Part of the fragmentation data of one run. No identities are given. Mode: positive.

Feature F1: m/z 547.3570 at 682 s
(487.2840, 100)
(488.4810, 5)
(491.1664, 13)
(506.1577, 6)
(529.2554, 17)
(538.4295, 8)

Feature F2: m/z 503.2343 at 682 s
(217.0530, 14)
(353.1608, 10)
(447.1801, 100)

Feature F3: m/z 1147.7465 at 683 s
(275.8897, 17)
(532.3760, 85)
(539.2913, 28)
(615.1926, 20)
(635.8237, 65)
(661.2215, 20)
(705.3353, 48)
(849.3118, 23)
(996.6193, 43)
(1000.2916, 49)
(1033.6128, 63)
(1051.4075, 61)
(1067.4492, 45)
(1091.6864, 100)
(1093.2200, 85)
(1094.6356, 21)
(1096.1774, 12)
(1099.0682, 55)
(1114.2468, 39)
(1116.1229, 86)
(1119.5479, 57)
(1125.4783, 37)
(1126.5468, 35)
(1127.5583, 28)
(1128.2349, 46)
(1129.6322, 83)
(1133.3101, 64)
(1140.7236, 55)

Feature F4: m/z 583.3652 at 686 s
(183.0294, 5)
(195.0679, 5)
(215.1009, 4)
(382.7531, 4)
(387.4468, 4)
(409.2580, 7)
(443.1743, 5)
(493.7158, 7)
(509.4953, 9)
(511.3817, 5)
(521.5941, 5)
(523.4198, 26)
(525.3331, 100)
(527.1755, 21)
(528.2552, 6)
(539.1290, 7)
(543.3364, 6)
(548.3157, 4)
(549.4032, 7)
(550.9309, 4)
(552.9367, 5)
(555.2154, 6)
(565.2200, 98)
(566.1675, 11)
(567.1525, 7)
(575.9055, 4)

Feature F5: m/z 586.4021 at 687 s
(431.2962, 6)
(487.3472, 45)
(525.2742, 48)
(526.2532, 100)
(527.3194, 13)
(545.1642, 51)
(550.1387, 6)
(568.3817, 18)
(569.3972, 55)

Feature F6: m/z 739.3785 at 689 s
(253.2692, 10)
(367.0226, 13)
(403.2663, 31)
(410.2823, 19)
(459.3680, 27)
(525.3767, 29)
(551.1793, 11)
(566.1899, 12)
(572.6083, 11)
(579.4227, 12)
(582.4923, 21)
(641.6270, 34)
(643.1572, 22)
(653.7581, 15)
(654.3586, 31)
(667.2825, 24)
(679.3289, 43)
(680.9164, 20)
(683.2769, 16)
(684.2472, 15)
(694.7994, 15)
(695.4456, 45)
(709.2052, 30)
(717.1628, 19)
(720.8546, 10)
(721.5236, 100)
(722.2074, 54)
(722.8955, 31)

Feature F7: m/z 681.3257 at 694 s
(153.0736, 6)
(194.9656, 88)
(317.0938, 8)
(366.2141, 5)
(369.3702, 6)
(461.9465, 10)
(495.0080, 9)
(509.4420, 10)
(531.2865, 15)
(541.3265, 6)
(545.2762, 4)
(549.1185, 18)
(560.0431, 13)
(565.6025, 8)
(599.2922, 5)
(609.3497, 5)
(621.3496, 15)
(622.2122, 13)
(623.4385, 7)
(624.3403, 5)
(625.2217, 17)
(637.3592, 10)
(638.3250, 11)
(646.4258, 14)
(651.8976, 14)
(662.0488, 12)
(663.5026, 100)
(664.4147, 9)

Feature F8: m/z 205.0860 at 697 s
(121.1012, 67)
(135.1171, 100)
(138.9920, 30)
(148.1117, 42)
(149.1326, 56)
(163.1467, 34)
(180.0841, 27)
(187.1114, 51)
(187.1468, 26)
(187.9244, 43)
(190.0763, 43)
(193.8797, 27)
(203.0860, 52)

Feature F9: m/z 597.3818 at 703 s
(127.9424, 9)
(201.0171, 5)
(313.1124, 14)
(342.2603, 5)
(369.2625, 6)
(447.2626, 7)
(537.2648, 5)
(541.2062, 100)
(542.0610, 9)
(543.0842, 5)
(567.1754, 12)
(570.3636, 5)
(579.2560, 15)
(583.5770, 11)
(594.8771, 7)

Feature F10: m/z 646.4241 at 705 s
(209.9403, 43)
(224.9359, 21)
(302.2953, 27)
(356.2067, 19)
(369.4462, 18)
(428.2012, 97)
(429.0779, 44)
(456.1243, 39)
(502.2067, 17)
(523.1910, 18)
(526.2880, 40)
(531.3624, 92)
(548.3002, 79)
(552.3411, 19)
(567.2707, 27)
(569.4720, 18)
(573.3699, 27)
(586.2681, 63)
(590.6009, 45)
(600.9773, 31)
(602.4237, 18)
(614.4966, 21)
(619.1940, 25)
(628.4133, 98)
(629.0413, 78)
(629.6628, 25)
(631.0584, 100)
(637.0070, 53)

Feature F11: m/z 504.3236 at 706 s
(320.1122, 5)
(375.1725, 40)
(376.1754, 100)
(431.2361, 15)
(432.2370, 80)
(488.2993, 21)

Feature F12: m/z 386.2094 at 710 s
(127.9871, 7)
(220.9844, 20)
(263.1685, 14)
(313.0627, 27)
(325.0429, 8)
(338.2034, 24)
(346.2790, 9)
(364.1878, 8)
(368.2925, 13)
(369.2389, 100)
(369.9215, 10)

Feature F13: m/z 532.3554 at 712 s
(319.1092, 4)
(375.1717, 100)
(431.2340, 85)
(487.2964, 27)
(532.3535, 5)

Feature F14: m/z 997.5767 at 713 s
(96.9039, 5)
(111.0269, 5)
(205.1633, 4)
(319.0877, 6)
(346.2582, 5)
(371.1715, 6)
(375.1574, 21)
(431.2177, 9)
(454.2142, 8)
(509.2777, 55)
(510.2811, 100)
(511.2836, 54)
(531.2586, 8)
(796.7440, 5)

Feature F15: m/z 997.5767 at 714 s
(509.2799, 62)
(510.2852, 100)
(511.2905, 64)

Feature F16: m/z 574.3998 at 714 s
(109.1019, 5)
(118.1046, 4)
(133.0851, 7)
(224.1585, 4)
(297.3081, 4)
(319.1066, 8)
(350.9830, 5)
(375.1715, 100)
(396.9378, 4)
(431.2336, 49)
(487.2966, 13)
(558.1769, 10)

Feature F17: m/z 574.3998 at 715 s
(330.2894, 4)
(417.4753, 4)
(431.3922, 12)
(460.0258, 4)
(486.7406, 6)
(487.4437, 100)
(516.3134, 9)
(518.2493, 7)
(529.4961, 6)
(538.2657, 4)
(539.4633, 5)
(547.2002, 6)
(556.4894, 46)
(557.4612, 47)
(565.7535, 14)

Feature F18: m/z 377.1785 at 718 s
(263.0467, 7)
(264.0504, 26)
(265.0526, 33)
(320.1128, 36)
(321.1155, 100)
(377.1784, 76)

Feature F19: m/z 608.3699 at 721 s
(309.1941, 10)
(323.2885, 8)
(410.3668, 6)
(494.2284, 8)
(507.3120, 9)
(528.2145, 32)
(535.1669, 15)
(545.2349, 16)
(548.3099, 100)
(549.1108, 57)
(550.3843, 24)
(551.3509, 56)
(552.3907, 91)
(553.2897, 49)
(565.3870, 8)
(567.5327, 10)
(570.3685, 4)
(572.0064, 24)
(574.9306, 10)
(576.1553, 9)
(578.4454, 5)
(580.2714, 5)
(584.2930, 7)
(589.1425, 7)
(591.4501, 13)
(592.2224, 14)
(593.2795, 24)
(603.1636, 8)

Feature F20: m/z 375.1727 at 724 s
(263.0468, 46)
(319.1093, 100)
(375.1720, 56)

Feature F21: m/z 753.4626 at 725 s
(98.9843, 100)
(133.0858, 8)
(155.0467, 27)
(211.1090, 24)
(267.1717, 12)
(655.4943, 4)

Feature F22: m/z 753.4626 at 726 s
(211.1400, 5)
(267.1098, 48)
(655.6226, 15)
(693.3007, 8)
(735.4950, 100)
(736.5219, 60)

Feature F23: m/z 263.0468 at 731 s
(104.9706, 5)
(137.0266, 14)
(175.0379, 19)
(207.1141, 8)
(217.1259, 33)
(245.1942, 100)

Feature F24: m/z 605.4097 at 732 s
(151.1957, 6)
(153.1051, 6)
(247.1820, 8)
(249.2166, 7)
(265.2390, 46)
(267.2238, 12)
(321.0756, 17)
(405.3389, 5)
(509.3600, 5)
(526.4410, 13)
(529.3471, 10)
(531.3737, 5)
(545.1992, 25)
(546.2969, 29)
(547.4527, 100)
(549.2820, 32)
(562.2886, 27)
(570.0692, 5)
(587.3423, 22)
(588.3326, 8)

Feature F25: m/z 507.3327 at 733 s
(97.9231, 11)
(162.0054, 11)
(162.0150, 9)
(181.0812, 13)
(228.2557, 12)
(234.7906, 11)
(259.0232, 10)
(263.9663, 11)
(267.7879, 10)
(294.0742, 12)
(299.1394, 25)
(307.6980, 11)
(319.0968, 18)
(375.1560, 23)
(377.1778, 49)
(378.1804, 50)
(400.2355, 12)
(433.2417, 37)
(434.2427, 100)
(463.4887, 12)
(490.3055, 47)
(492.1068, 13)

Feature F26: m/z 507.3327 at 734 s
(299.1528, 6)
(408.3732, 28)
(419.1095, 7)
(423.4498, 6)
(427.2483, 7)
(447.3324, 16)
(449.4496, 12)
(451.0965, 18)
(452.2727, 11)
(463.0535, 8)
(465.0104, 5)
(473.1265, 7)
(488.9583, 43)
(490.2574, 100)
(490.9286, 5)
(505.2823, 4)

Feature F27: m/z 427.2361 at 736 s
(157.0403, 34)
(331.3020, 96)
(371.2026, 31)
(381.4382, 48)
(385.1940, 48)
(409.4418, 100)
(410.3266, 36)

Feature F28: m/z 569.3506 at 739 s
(313.3123, 10)
(318.6831, 9)
(338.3860, 8)
(359.2246, 8)
(362.0288, 24)
(363.0069, 19)
(413.4326, 8)
(447.2331, 10)
(448.3529, 7)
(462.8589, 7)
(471.3862, 9)
(481.2635, 17)
(482.2675, 47)
(497.5684, 16)
(505.9774, 8)
(509.0559, 32)
(510.5126, 22)
(511.3738, 86)
(513.3182, 27)
(527.3484, 6)
(528.1985, 14)
(533.2316, 14)
(534.5080, 7)
(537.1813, 10)
(551.1956, 60)
(552.3770, 43)
(560.4292, 100)
(561.1879, 12)

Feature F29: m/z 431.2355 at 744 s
(98.9842, 100)
(208.9528, 34)
(210.9498, 16)
(319.1089, 10)
(320.9187, 5)
(375.1720, 26)

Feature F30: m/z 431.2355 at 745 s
(208.9189, 6)
(210.9540, 5)
(318.9062, 29)
(320.8852, 68)
(375.1722, 100)

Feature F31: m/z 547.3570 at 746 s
(371.1831, 7)
(475.2780, 7)
(487.2205, 42)
(489.1108, 6)
(529.3571, 25)
(530.3806, 100)
(538.5891, 42)

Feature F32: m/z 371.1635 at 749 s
(129.0956, 15)
(147.0623, 14)
(241.0740, 21)
(259.1422, 65)
(268.2844, 10)
(283.0687, 4)
(315.2087, 5)
(329.0750, 14)
(353.1773, 17)
(355.0716, 100)

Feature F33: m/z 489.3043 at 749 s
(133.0856, 4)
(320.1129, 14)
(321.1154, 14)
(371.1614, 16)
(375.1711, 9)
(376.1748, 62)
(377.1776, 100)
(433.2415, 15)

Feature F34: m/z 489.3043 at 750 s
(377.1549, 8)
(431.1742, 5)
(432.2682, 29)
(433.2369, 100)
(448.2380, 15)
(471.1823, 9)
(472.3096, 21)

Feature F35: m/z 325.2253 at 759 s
(105.0967, 6)
(205.0988, 60)
(219.0775, 12)
(221.0750, 12)
(226.1584, 5)
(229.1163, 12)
(233.2217, 6)
(247.1555, 12)
(265.0113, 8)
(269.1293, 5)
(279.0308, 5)
(280.1841, 4)
(283.2320, 5)
(289.2551, 8)
(307.1854, 100)
(308.2183, 7)

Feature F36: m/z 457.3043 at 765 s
(156.1320, 28)
(157.1483, 29)
(180.9577, 7)
(217.1740, 5)
(314.8470, 5)
(319.3216, 5)
(327.2131, 6)
(333.2796, 6)
(338.9322, 5)
(359.3825, 5)
(372.1837, 70)
(373.1994, 8)
(380.8742, 7)
(383.2083, 4)
(384.9648, 7)
(397.2287, 24)
(398.2950, 10)
(399.3677, 100)
(411.3428, 4)
(421.1212, 7)
(430.2005, 8)
(439.4891, 36)
(440.4853, 6)
(448.0699, 9)

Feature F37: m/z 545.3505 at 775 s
(173.1097, 26)
(174.0632, 15)
(252.2436, 30)
(294.1772, 13)
(372.3000, 17)
(399.4357, 13)
(428.3953, 15)
(432.3294, 18)
(441.0100, 13)
(444.8611, 13)
(447.0702, 16)
(458.3929, 27)
(460.2300, 22)
(461.6804, 21)
(483.2798, 29)
(487.0640, 24)
(489.2299, 44)
(499.1887, 34)
(501.0603, 19)
(501.8657, 26)
(503.5340, 31)
(508.8907, 14)
(513.2969, 15)
(522.7558, 20)
(526.7341, 58)
(527.4862, 90)
(528.3663, 100)
(536.6309, 53)

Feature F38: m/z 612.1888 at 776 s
(149.0448, 16)
(215.1422, 15)
(221.0841, 32)
(222.0838, 13)
(223.0511, 44)
(223.0807, 19)
(239.0938, 9)
(271.2059, 17)
(279.1144, 91)
(281.0507, 16)
(285.0095, 22)
(286.0066, 11)
(287.0052, 20)
(299.0592, 10)
(301.0575, 14)
(335.1755, 20)
(355.0698, 51)
(356.0699, 44)
(357.0674, 100)
(402.9826, 16)
(418.0854, 9)
(423.0007, 21)
(424.0051, 15)
(483.0328, 18)
(539.0972, 45)
(556.0967, 31)
(565.1489, 11)
(595.1606, 29)

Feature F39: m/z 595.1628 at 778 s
(215.0353, 4)
(271.1683, 9)
(279.0919, 16)
(335.1462, 34)
(388.9887, 6)
(406.9877, 5)
(415.1985, 8)
(457.3895, 9)
(483.0863, 15)
(509.0629, 7)
(539.1185, 100)
(540.0631, 4)
(565.1381, 34)
(566.1656, 14)
(577.2970, 9)

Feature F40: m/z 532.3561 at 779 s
(431.2007, 23)
(487.2799, 100)
(515.3640, 39)

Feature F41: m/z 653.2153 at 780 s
(203.0999, 10)
(354.3811, 9)
(385.1274, 10)
(409.0118, 7)
(441.4191, 10)
(457.9236, 7)
(513.3142, 12)
(535.3853, 8)
(536.2533, 8)
(551.3726, 18)
(568.2242, 13)
(572.0997, 11)
(576.3267, 7)
(590.3157, 13)
(593.2067, 39)
(595.1094, 19)
(597.3406, 66)
(604.3309, 17)
(608.8746, 37)
(612.2058, 11)
(621.1439, 14)
(623.0967, 10)
(626.4140, 10)
(628.9667, 16)
(634.5446, 19)
(635.4266, 100)
(636.3405, 22)
(651.3922, 9)

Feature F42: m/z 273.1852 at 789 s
(137.1106, 4)
(158.1997, 4)
(160.8564, 14)
(175.1688, 8)
(212.8502, 8)
(217.0809, 7)
(227.1672, 12)
(232.2708, 4)
(241.1213, 19)
(255.1368, 100)

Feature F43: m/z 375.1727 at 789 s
(263.0466, 46)
(319.1092, 100)
(375.1717, 55)

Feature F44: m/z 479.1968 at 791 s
(339.2097, 7)
(367.0350, 4)
(423.0867, 100)
(424.1202, 5)
(447.1530, 16)

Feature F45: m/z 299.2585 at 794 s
(101.1356, 5)
(182.0255, 5)
(183.1556, 8)
(199.0997, 100)
(220.1297, 16)
(221.0569, 31)
(239.2495, 13)
(240.1381, 5)
(253.1388, 13)
(281.2625, 9)

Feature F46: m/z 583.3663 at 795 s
(213.0559, 8)
(235.1144, 8)
(239.2513, 8)
(397.2476, 8)
(434.8202, 10)
(443.3451, 10)
(445.4008, 16)
(451.2376, 12)
(453.3315, 8)
(466.4604, 10)
(473.2720, 37)
(511.1134, 8)
(523.1437, 19)
(524.3058, 12)
(525.2817, 73)
(527.2341, 18)
(528.2579, 13)
(538.4693, 8)
(539.1589, 8)
(541.2439, 13)
(543.1826, 9)
(551.4643, 14)
(553.1801, 9)
(555.3448, 8)
(565.3965, 100)
(566.5070, 30)
(571.4183, 20)
(583.3668, 70)

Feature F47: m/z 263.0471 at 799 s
(109.1041, 6)
(121.1217, 6)
(123.0623, 7)
(147.0411, 6)
(161.1527, 4)
(163.1211, 7)
(175.1610, 7)
(189.1520, 4)
(205.2087, 6)
(207.2253, 5)
(235.0205, 5)
(245.1153, 100)

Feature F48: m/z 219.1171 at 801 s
(91.0165, 92)
(141.1209, 100)
(145.1104, 21)
(159.0718, 15)
(163.2074, 10)
(178.0925, 9)
(191.1454, 13)
(201.2314, 27)

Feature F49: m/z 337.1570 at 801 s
(198.9823, 23)
(259.0004, 8)
(277.2673, 37)
(293.9804, 100)
(295.1192, 37)
(301.3411, 45)
(319.6537, 19)
(327.3629, 28)

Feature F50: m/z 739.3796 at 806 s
(284.2070, 21)
(353.1765, 8)
(374.4163, 10)
(478.3035, 17)
(494.3542, 13)
(592.3880, 48)
(641.4139, 9)
(654.0304, 43)
(668.3923, 24)
(683.2070, 35)
(693.0839, 30)
(694.5284, 25)
(696.2334, 57)
(704.2098, 23)
(711.1290, 14)
(714.0060, 16)
(721.5648, 100)
(724.0819, 42)
(737.1165, 44)

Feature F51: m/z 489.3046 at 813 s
(319.1128, 6)
(320.1129, 20)
(321.1149, 23)
(375.1666, 10)
(376.1759, 55)
(377.1778, 100)
(431.2273, 5)
(433.2408, 6)

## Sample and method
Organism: Homo sapiens
Instrument: LTQ Orbitrap Velos
Sample: time: 7 h; strain: Calu-3; extract: MPLEx chloroform/methanol, organic phase (lipids); material: cultured lung cells, lipid extract; method: lipidomics LC-MS/MS, positive mode, C18 column, LTQ Orbitrap Velos; treatment: mock infection
Title: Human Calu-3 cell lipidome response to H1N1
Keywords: omics, lipidomics, H7N9
